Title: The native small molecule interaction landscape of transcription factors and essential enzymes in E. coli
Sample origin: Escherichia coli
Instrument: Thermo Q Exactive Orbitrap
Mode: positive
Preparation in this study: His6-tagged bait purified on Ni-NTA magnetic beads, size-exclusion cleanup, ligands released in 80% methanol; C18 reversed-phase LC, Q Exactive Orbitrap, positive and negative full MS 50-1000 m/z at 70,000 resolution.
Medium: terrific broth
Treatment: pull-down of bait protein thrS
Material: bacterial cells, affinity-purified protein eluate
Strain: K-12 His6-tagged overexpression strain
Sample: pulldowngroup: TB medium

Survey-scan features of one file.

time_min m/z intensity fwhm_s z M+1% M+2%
1.16 344.019 1.2e5 24 - - -
1.16 239.322 1.1e5 14 - - -
1.18 118.089 2.9e5 8 - - -
1.18 315.905 2.4e5 13 - - -
1.18 128.915 2.3e5 14 - - -
1.18 158.153 1.9e5 7 - - -
1.18 178.158 1.7e5 14 - - -
1.18 837.888 1.6e5 12 - - -
1.18 460.012 1.3e5 19 - - -
1.18 880.749 1.1e5 8 - - -
1.20 432.017 1.2e6 29 - - -
1.20 370.042 9.6e5 33 - - -
1.20 326.053 5.2e5 38 - - -
1.20 142.966 1.2e5 15 - - -
1.20 709.915 1.2e5 6 - - -
1.20 1026.730 1.1e5 6 - - -
1.22 250.891 1.6e5 15 - - -
1.22 560.015 1.3e5 18 - - -
1.22 734.767 1.2e5 9 - - -
1.24 833.942 2.6e5 26 - - -
1.24 330.845 1.7e5 18 - - -
1.24 304.026 1.7e5 15 - - -
1.24 522.814 1.0e5 12 - - -
1.25 498.992 1.4e5 14 - - -
1.25 239.088 1.4e5 13 - - -
1.25 120.940 1.3e5 12 - - -
1.25 204.922 1.2e5 19 - - -
1.25 210.942 1.1e5 6 - - -
1.29 164.929 7.5e5 37 - - -
1.29 396.816 1.0e5 18 - - -
1.33 183.185 3.7e5 48 - - -
1.35 290.852 2.4e5 22 - - -
1.35 330.050 1.2e5 32 - - -
1.37 224.881 2.4e5 39 - - -
1.43 469.147 1.2e5 25 - - -
1.51 180.096 3.0e6 51 - - -
1.51 403.175 1.6e5 22 - - -
1.55 257.219 6.6e5 22 1 20 -
1.55 297.211 2.7e5 17 - - -
1.55 265.132 1.3e5 19 - - -
1.55 363.183 1.0e5 21 - - -
1.61 265.129 1.2e5 7 - - -
1.63 301.224 2.8e5 104 - - -
1.63 241.231 1.5e5 16 - - -
1.63 235.332 1.4e5 42 - - -
1.65 184.888 3.4e5 49 - - -
1.65 118.157 2.4e5 25 - - -
1.65 199.216 2.0e5 51 - - -
1.68 162.906 1.4e5 33 - - -
1.82 265.361 1.5e5 74 - - -
1.88 502.811 1.1e5 23 - - -
1.93 144.927 4.0e6 27 1 1 8
1.93 250.891 1.1e6 23 - - -
1.93 290.883 7.9e5 23 - - -
1.93 184.919 6.9e5 24 - - -
1.93 356.855 3.8e5 22 - - -
1.93 396.847 2.6e5 27 - - -
1.93 462.818 1.7e5 15 - - -
1.93 312.891 1.3e5 18 - - -
1.93 224.912 1.2e5 26 - - -
1.93 252.888 1.2e5 14 - - -
1.93 418.855 1.1e5 14 - - -
1.93 480.855 1.0e5 15 - - -
1.93 368.006 9.8e4 32 - - -
1.97 334.873 1.9e5 23 - - -
1.99 160.901 4.1e5 22 - - -
1.99 266.865 2.0e5 23 - - -
2.01 306.857 1.8e5 20 - - -
2.01 202.083 1.5e5 18 - - -
2.01 200.893 1.0e5 20 - - -
2.03 196.070 1.6e5 38 - - -
2.05 302.034 2.0e5 31 - - -
2.12 265.131 1.4e5 31 - - -
2.14 156.078 2.5e5 82 - - -
2.46 203.242 1.2e5 5 - - -
2.50 321.167 3.9e5 51 - - -
2.50 218.082 2.6e5 72 - - -
2.50 265.133 1.3e5 12 - - -
2.52 177.055 1.8e5 64 - - -
2.52 217.048 1.2e5 42 - - -
2.55 323.163 1.2e5 58 - - -
2.63 492.403 1.9e5 90 1 42 -
2.63 709.150 1.2e5 260 - - -
2.67 265.137 1.0e5 42 - - -
2.70 118.088 1.8e5 22 - - -
2.70 304.096 1.3e5 45 - - -
2.72 164.127 2.0e5 223 - - -
2.76 302.100 2.9e5 71 - - -
2.80 265.363 1.5e5 35 - - -
2.80 126.127 1.1e5 50 - - -
2.87 362.194 1.3e5 54 - - -
2.93 265.360 1.3e5 22 - - -
3.04 156.990 1.2e5 44 - - -
3.08 168.945 2.5e5 60 - - -
3.10 157.988 1.3e5 113 - - -
3.25 203.242 1.0e5 6 - - -
3.38 265.135 1.3e5 38 - - -
3.38 265.365 1.3e5 42 - - -
3.49 118.088 2.0e5 50 - - -
3.55 170.177 1.7e5 44 - - -
3.57 150.127 2.7e5 100 - - -
3.59 118.157 1.7e5 14 - - -
3.81 136.112 4.4e5 10 - - -
3.81 199.216 3.9e5 40 - - -
3.83 235.140 1.2e5 47 - - -
3.85 265.132 1.4e5 32 - - -
3.93 265.248 1.5e8 407 1 15 1
4.02 136.112 4.3e5 10 - - -
4.02 235.335 1.2e5 10 - - -
4.04 118.158 1.7e5 20 - - -
4.17 469.147 1.6e5 101 - - -
4.25 118.156 2.2e5 18 - - -
4.25 235.332 1.1e5 19 - - -
4.32 118.088 2.2e5 15 - - -
4.38 118.089 2.2e5 9 - - -
4.40 178.158 2.0e5 22 - - -
4.40 265.135 1.4e5 10 - - -
4.47 118.158 1.8e5 10 - - -
4.62 265.361 1.3e5 13 - - -
4.64 203.248 3.4e5 276 1 12 -
4.66 131.154 2.4e5 324 - - -
4.66 118.157 2.2e5 24 - - -
4.66 235.331 1.1e5 19 - - -
4.68 265.133 1.4e5 22 - - -
4.68 235.143 1.3e5 59 - - -
4.70 369.313 1.8e5 8 - - -
4.83 118.090 1.9e5 6 - - -
4.85 403.176 2.8e5 100 - - -
4.87 164.143 1.2e5 41 - - -
4.93 118.157 2.4e5 20 - - -
5.15 235.330 9.7e4 11 - - -
5.21 266.172 1.1e5 5 - - -
5.25 118.158 1.9e5 10 - - -
5.25 183.149 1.0e5 10 - - -
5.27 300.264 1.1e5 15 - - -
5.29 536.233 1.0e5 32 - - -
5.38 118.156 2.8e5 23 - - -
5.38 238.245 1.1e5 29 - - -
5.46 116.143 5.5e6 11 1 8 -
5.49 118.089 2.4e5 11 - - -
5.51 279.263 1.5e5 19 - - -
5.53 480.298 1.1e5 42 - - -
5.55 265.363 1.4e5 52 - - -
5.57 383.329 1.5e5 6 - - -
5.59 124.109 3.6e5 44 - - -
5.61 118.156 2.7e5 23 - - -
5.63 392.024 1.2e5 27 - - -
5.65 128.953 1.0e6 44 - - -
5.65 146.153 1.3e5 9 - - -
5.70 286.061 3.3e5 37 - - -
5.70 118.088 2.4e5 8 - - -
5.70 164.127 2.0e5 147 - - -
5.70 168.945 1.2e5 28 - - -
5.72 180.096 6.2e5 50 1 9 -
5.76 186.109 3.1e5 33 - - -
5.76 234.917 1.2e5 32 - - -
5.80 403.176 3.5e5 46 - - -
5.80 178.158 3.1e5 36 1 20 -
5.80 469.147 1.8e5 27 - - -
5.82 363.183 3.2e5 56 - - -
5.82 246.068 2.6e5 48 - - -
5.85 274.909 9.9e4 28 - - -
5.87 297.212 7.6e5 118 - - -
5.87 144.927 1.1e5 19 - - -
5.89 265.132 1.4e5 59 - - -
5.97 265.361 1.2e5 24 - - -
5.97 203.243 1.1e5 47 - - -
5.99 118.157 2.8e5 10 - - -
6.01 298.215 1.2e5 8 - - -
6.01 267.246 1.1e5 8 - - -
6.06 235.139 1.3e5 56 - - -
6.06 287.232 1.0e5 6 - - -
6.14 118.157 3.0e5 9 - - -
6.14 265.365 1.5e5 30 - - -
6.18 386.373 1.2e5 9 - - -
6.20 265.136 1.0e5 15 - - -
6.29 397.345 1.8e5 5 - - -
6.31 118.156 2.8e5 15 - - -
6.31 265.362 1.4e5 36 - - -
6.33 118.088 3.5e5 14 - - -
6.35 235.142 1.8e5 21 - - -
6.39 397.137 1.1e5 71 - - -
6.41 209.201 1.5e5 20 - - -
6.48 265.364 1.3e5 7 - - -
6.50 118.158 2.7e5 6 - - -
6.52 118.088 4.2e5 14 - - -
6.52 235.140 2.3e5 19 - - -
6.54 321.183 1.8e6 90 - - -
6.54 364.148 3.1e5 69 - - -
6.54 366.149 2.2e5 59 - - -
6.56 425.376 2.2e5 10 - - -
6.56 458.338 1.3e5 16 - - -
6.56 218.189 1.0e5 15 - - -
6.58 128.953 1.6e5 45 - - -
6.58 267.246 1.1e5 25 - - -
6.62 186.110 1.3e5 57 - - -
6.64 367.148 4.4e5 73 - - -
6.64 468.331 1.6e5 30 - - -
6.70 265.134 1.3e5 66 - - -
6.74 293.243 1.1e5 55 - - -
6.77 425.376 3.1e6 6 1 25 -
6.77 441.371 6.9e5 5 1 24 -
6.77 361.149 3.0e5 64 - - -
6.77 369.150 2.2e5 65 - - -
6.77 324.170 9.7e4 25 - - -
6.77 202.216 9.7e4 11 - - -
6.79 651.388 3.3e5 5 1 37 -
6.79 550.268 2.9e5 6 - - -
6.79 534.354 2.3e5 9 - - -
6.81 118.088 5.1e5 16 - - -
6.81 235.142 3.0e5 6 - - -
6.81 667.383 1.7e5 5 - - -
6.83 365.147 3.7e5 64 - - -
6.87 116.143 2.7e6 53 - - -
6.87 268.256 2.0e5 399 - - -
6.87 265.131 1.2e5 26 - - -
6.89 235.331 2.7e5 18 - - -
6.89 238.245 1.8e5 15 - - -
6.91 578.380 4.4e5 6 1 31 -
6.91 1067.353 1.5e5 361 - - -
6.95 622.406 3.0e5 6 - - -
6.95 363.147 1.7e5 76 - - -
6.97 118.156 5.2e5 25 - - -
6.97 258.216 1.3e5 31 - - -
6.99 117.147 2.7e5 25 - - -
6.99 192.174 1.5e5 33 - - -
7.01 666.432 2.7e5 5 - - -
7.03 123.091 1.3e5 70 - - -
7.05 365.132 1.1e5 54 - - -
7.07 235.139 2.4e5 24 - - -
7.07 265.361 1.3e5 17 - - -
7.09 118.088 5.8e5 13 - - -
7.09 118.152 1.3e5 23 - - -
7.09 547.413 1.1e5 11 - - -
7.11 403.109 1.0e5 52 - - -
7.11 164.143 1.0e5 38 - - -
7.14 118.157 6.5e5 7 - - -
7.16 343.295 1.3e6 6 - - -
7.16 460.410 9.0e5 5 1 28 -
7.16 444.415 4.4e5 6 - - -
7.16 365.276 1.6e5 6 - - -
7.16 141.102 1.3e5 50 - - -
7.16 255.219 1.2e5 29 - - -
7.20 181.131 1.0e5 32 - - -
7.22 652.417 2.6e5 6 - - -
7.22 353.207 2.0e5 30 - - -
7.22 513.407 1.1e5 5 - - -
7.24 561.429 1.2e5 10 - - -
7.24 118.094 1.1e5 18 - - -
7.26 501.407 8.1e6 7 1 31 9
7.26 517.402 2.1e6 7 1 34 5
7.26 533.397 9.9e5 7 1 27 -
7.26 390.264 7.2e5 6 - - -
7.26 441.370 4.1e5 5 - - -
7.26 406.259 2.6e5 6 - - -
7.26 238.245 2.2e5 24 - - -
7.28 469.403 2.2e8 6 1 28 3
7.28 485.397 5.5e7 6 1 28 3
7.28 501.392 1.9e7 6 1 28 4
7.28 523.373 6.5e5 7 1 29 -
7.28 574.264 5.2e5 6 - - -
7.28 322.185 3.5e5 85 - - -
7.28 789.528 2.7e5 5 - - -
7.28 475.613 2.2e5 5 - - -
7.28 117.986 1.2e5 38 - - -
7.29 203.243 1.9e5 14 - - -
7.29 666.432 1.6e5 7 - - -
7.31 488.299 2.5e6 6 1 31 -
7.31 409.161 1.5e6 5 - - -
7.31 526.276 1.1e6 4 1 38 -
7.31 754.484 1.7e5 12 - - -
7.31 710.458 1.6e5 13 - - -
7.33 525.428 1.6e6 4 1 31 -
7.33 541.423 5.9e5 4 - - -
7.33 798.510 1.5e5 6 - - -
7.35 118.157 6.0e5 11 - - -
7.35 553.396 2.6e5 5 - - -
7.35 842.536 2.1e5 8 - - -
7.35 146.153 2.0e5 27 - - -
7.37 518.421 2.0e5 6 - - -
7.37 886.561 1.3e5 5 - - -
7.37 516.316 1.3e5 52 - - -
7.40 515.423 1.3e7 7 1 36 4
7.40 531.418 3.0e6 7 1 33 5
7.40 569.394 3.0e5 7 1 45 -
7.40 483.418 3.0e5 7 - - -
7.40 644.471 2.8e5 5 - - -
7.40 527.423 1.6e5 11 - - -
7.42 547.413 1.6e6 7 1 30 -
7.42 118.087 4.7e5 6 - - -
7.42 235.138 2.6e5 5 - - -
7.42 265.364 1.2e5 33 - - -
7.42 180.101 1.1e5 19 - - -
7.42 293.243 1.0e5 21 - - -
7.45 118.155 4.4e5 14 - - -
7.45 141.107 2.5e5 35 - - -
7.47 118.088 7.5e5 13 - - -
7.47 235.141 4.9e5 17 - - -
7.47 441.370 1.8e5 14 - - -
7.49 541.438 1.7e5 12 - - -
7.49 234.085 1.2e5 8 - - -
7.51 477.379 1.7e6 5 - - -
7.51 493.374 4.9e5 5 - - -
7.53 488.313 2.7e6 5 - - -
7.53 583.410 9.3e5 8 1 39 -
7.53 450.300 3.6e5 5 - - -
7.55 529.439 7.0e7 7 1 34 5
7.55 545.433 1.8e7 7 1 34 5
7.55 561.428 9.5e6 7 1 35 5
7.55 532.436 1.0e6 7 1 18 -
7.55 513.428 7.9e5 8 - - -
7.55 504.307 6.6e5 5 - - -
7.55 548.433 2.9e5 5 - - -
7.55 466.295 2.2e5 6 - - -
7.55 567.414 1.6e5 7 - - -
7.55 155.154 1.5e5 69 - - -
7.55 265.362 1.3e5 20 - - -
7.57 497.433 2.9e6 5 1 31 -
7.57 371.326 4.5e5 5 - - -
7.57 488.441 4.4e5 5 - - -
7.57 877.776 1.4e5 112 - - -
7.59 516.331 5.7e6 5 1 33 -
7.59 532.326 1.1e6 5 - - -
7.59 554.307 7.6e5 8 - - -
7.59 437.192 6.0e5 5 - - -
7.59 118.158 5.3e5 13 - - -
7.63 689.533 9.7e5 5 - - -
7.63 555.412 3.9e5 5 - - -
7.63 164.143 1.1e5 18 - - -
7.65 733.559 7.5e5 5 - - -
7.65 777.585 4.6e5 5 - - -
7.67 526.276 1.8e5 16 - - -
7.67 105.138 1.2e5 30 - - -
7.69 543.454 1.2e7 7 1 35 6
7.69 559.449 3.3e6 8 1 33 -
7.69 575.444 2.7e6 8 1 30 7
7.69 279.264 4.2e5 51 - - -
7.69 597.425 3.8e5 7 - - -
7.69 546.455 2.1e5 10 - - -
7.69 292.180 1.7e5 53 - - -
7.69 240.221 1.2e5 10 - - -
7.71 511.449 2.8e5 5 - - -
7.75 541.460 4.4e6 5 1 30 -
7.75 557.454 1.2e6 5 - - -
7.75 118.157 8.0e5 13 - - -
7.75 319.167 2.2e5 91 - - -
7.77 1377.016 1.1e5 26 - - -
7.79 181.131 1.3e5 35 - - -
7.81 242.283 1.2e7 12 1 16 2
7.81 677.536 1.5e6 6 1 46 -
7.81 693.531 9.2e5 5 - - -
7.81 709.526 9.2e5 5 1 48 -
7.81 199.216 1.4e5 19 - - -
7.83 257.219 5.6e6 43 1 15 -
7.83 617.475 7.2e5 5 - - -
7.83 523.374 2.3e5 20 - - -
7.83 557.471 1.9e5 11 - - -
7.83 123.091 1.5e5 17 - - -
7.83 164.143 1.3e5 6 - - -
7.83 258.216 1.3e5 47 - - -
7.85 585.486 2.6e6 5 1 38 -
7.85 118.089 8.4e5 13 - - -
7.85 601.480 8.0e5 5 - - -
7.85 292.274 2.6e5 16 - - -
7.85 232.086 2.3e5 79 - - -
7.89 629.512 1.3e6 4 - - -
7.89 525.465 8.9e5 5 - - -
7.89 645.507 3.3e5 5 - - -
7.89 155.154 1.1e5 18 - - -
7.93 673.538 4.6e5 4 - - -
7.95 717.564 3.6e5 4 - - -
7.99 118.157 8.9e5 18 - - -
8.03 606.330 5.2e5 5 - - -
8.05 118.087 6.3e5 12 - - -
8.05 118.020 1.2e5 25 - - -
8.11 516.472 4.3e5 5 - - -
8.13 642.398 4.0e5 6 - - -
8.15 118.150 1.5e5 13 - - -
8.17 390.285 1.4e5 32 - - -
8.17 329.245 1.3e5 12 - - -
8.25 242.283 5.4e7 13 1 17 2
8.25 142.158 3.5e5 14 - - -
8.25 487.392 3.1e5 32 - - -
8.25 656.529 3.0e5 5 - - -
8.25 625.553 2.1e5 6 - - -
8.27 584.472 4.1e5 5 - - -
8.27 292.180 1.7e5 27 - - -
8.27 186.221 1.7e5 7 - - -
8.29 500.370 9.6e5 5 - - -
8.29 792.581 6.9e5 6 1 53 -
8.29 808.576 3.7e5 6 - - -
8.29 880.631 2.8e5 5 - - -
8.29 450.320 1.6e5 9 - - -
8.29 121.130 1.2e5 14 - - -
8.29 1377.092 1.0e5 13 - - -
8.31 748.554 8.3e5 6 1 48 -
8.31 836.607 4.2e5 6 - - -
8.33 704.529 1.0e6 7 1 36 -
8.33 660.503 8.5e5 6 1 43 -
8.33 720.523 6.5e5 5 1 38 -
